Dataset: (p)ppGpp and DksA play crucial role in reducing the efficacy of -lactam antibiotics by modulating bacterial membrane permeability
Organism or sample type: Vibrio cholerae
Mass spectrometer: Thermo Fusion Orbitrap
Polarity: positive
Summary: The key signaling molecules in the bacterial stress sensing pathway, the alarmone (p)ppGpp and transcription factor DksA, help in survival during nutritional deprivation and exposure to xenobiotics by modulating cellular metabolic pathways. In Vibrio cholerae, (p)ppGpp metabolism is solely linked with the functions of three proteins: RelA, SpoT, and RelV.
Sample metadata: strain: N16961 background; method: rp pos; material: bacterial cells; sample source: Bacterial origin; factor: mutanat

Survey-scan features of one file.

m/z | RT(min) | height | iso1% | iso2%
222.1489 | 5.63 | 8.0e3 | - | -
131.9615 | 5.63 | 5.5e3 | - | -
243.1955 | 5.63 | 5.2e3 | - | -
231.0434 | 5.66 | 2.7e4 | - | -
281.1133 | 5.66 | 1.7e4 | - | -
253.0253 | 5.66 | 9.4e3 | - | -
151.9746 | 5.66 | 5.4e3 | - | -
332.1817 | 5.69 | 2.1e4 | - | -
792.0808 | 5.69 | 1.5e4 | - | -
256.0928 | 5.69 | 1.0e4 | - | -
416.2505 | 5.69 | 9.9e3 | - | -
165.1274 | 5.69 | 7.5e3 | - | -
280.0968 | 5.69 | 5.5e3 | - | -
225.1482 | 5.69 | 4.6e3 | - | -
383.1943 | 5.72 | 4.4e4 | - | -
237.0793 | 5.72 | 3.6e4 | - | -
196.0040 | 5.72 | 2.2e4 | - | -
185.0807 | 5.72 | 1.8e4 | - | -
171.0628 | 5.72 | 1.7e4 | - | -
397.0459 | 5.72 | 1.1e4 | - | -
185.1536 | 5.75 | 3.0e4 | - | -
362.1923 | 5.75 | 2.0e4 | - | -
165.0910 | 5.75 | 1.9e4 | - | -
352.1298 | 5.75 | 1.1e4 | - | -
122.0683 | 5.75 | 4.2e3 | - | -
149.9974 | 5.78 | 1.1e4 | - | -
255.2683 | 5.78 | 6.2e3 | - | -
608.6694 | 5.78 | 6.0e3 | - | -
104.0707 | 5.78 | 5.9e3 | - | -
313.2141 | 5.78 | 5.9e3 | - | -
196.1777 | 5.78 | 4.3e3 | - | -
203.1795 | 5.81 | 8.8e3 | - | -
417.2345 | 5.84 | 3.7e4 | - | -
102.0915 | 5.84 | 3.2e4 | - | -
227.2370 | 5.84 | 5.6e3 | - | -
161.0961 | 5.84 | 5.0e3 | - | -
474.2560 | 5.90 | 2.3e4 | - | -
358.1974 | 5.90 | 1.1e4 | - | -
286.1762 | 5.90 | 9.5e3 | - | -
238.0789 | 5.90 | 8.3e3 | - | -
110.1046 | 5.90 | 4.8e3 | - | -
239.2370 | 5.90 | 4.8e3 | - | -
95.0605 | 5.90 | 4.4e3 | - | -
223.0959 | 5.90 | 4.2e3 | - | -
307.1874 | 5.93 | 2.4e4 | - | -
130.1591 | 5.93 | 1.3e4 | - | -
211.1329 | 5.93 | 5.1e3 | - | -
197.1172 | 5.93 | 3.7e3 | - | -
162.9914 | 5.96 | 4.5e4 | - | -
129.0541 | 5.96 | 7.7e3 | - | -
146.0812 | 5.96 | 7.0e3 | - | -
226.1591 | 5.96 | 5.8e3 | - | -
224.0669 | 5.96 | 5.3e3 | - | -
251.2007 | 5.96 | 4.3e3 | - | -
148.9757 | 5.99 | 3.2e4 | - | -
370.1359 | 5.99 | 2.8e4 | - | -
165.0909 | 5.99 | 1.7e4 | - | -
360.2131 | 5.99 | 1.3e4 | - | -
431.2501 | 5.99 | 1.2e4 | - | -
223.1693 | 5.99 | 8.2e3 | - | -
116.0166 | 5.99 | 5.7e3 | - | -
115.0387 | 5.99 | 5.5e3 | - | -
201.1122 | 5.99 | 5.3e3 | - | -
133.9593 | 5.99 | 5.2e3 | - | -
179.1046 | 5.99 | 5.2e3 | - | -
138.0550 | 6.02 | 1.7e4 | - | -
151.0753 | 6.02 | 7.0e3 | - | -
236.2090 | 6.02 | 5.8e3 | - | -
136.0758 | 6.02 | 5.6e3 | - | -
242.2196 | 6.02 | 5.1e3 | - | -
181.0841 | 6.02 | 4.4e3 | - | -
167.0131 | 6.05 | 4.0e4 | - | -
330.2024 | 6.05 | 9.0e3 | - | -
195.1227 | 6.05 | 6.1e3 | - | -
469.0991 | 6.05 | 5.6e3 | - | -
168.9804 | 6.05 | 5.4e3 | - | -
300.2002 | 6.07 | 2.2e4 | - | -
374.2287 | 6.07 | 9.9e3 | - | -
159.1380 | 6.07 | 7.0e3 | - | -
230.1387 | 6.07 | 6.8e3 | - | -
181.0020 | 6.07 | 6.1e3 | - | -
165.1387 | 6.07 | 5.2e3 | - | -
305.1572 | 6.10 | 3.6e4 | - | -
283.1752 | 6.10 | 2.6e4 | - | -
448.5763 | 6.10 | 2.4e4 | 87 | -
388.8357 | 6.10 | 2.1e4 | - | -
186.0842 | 6.10 | 9.5e3 | - | -
256.0792 | 6.10 | 5.9e3 | - | -
164.9791 | 6.10 | 5.5e3 | - | -
229.1430 | 6.10 | 5.1e3 | - | -
81.0171 | 6.10 | 4.5e3 | - | -
217.0319 | 6.10 | 4.1e3 | - | -
198.9849 | 6.13 | 2.7e4 | - | -
326.2075 | 6.13 | 7.5e3 | - | -
243.1340 | 6.13 | 6.1e3 | - | -
134.9587 | 6.13 | 5.9e3 | - | -
243.1955 | 6.13 | 5.6e3 | - | -
100.0839 | 6.13 | 4.9e3 | - | -
594.1584 | 6.13 | 4.7e3 | - | -
165.0910 | 6.16 | 1.6e4 | - | -
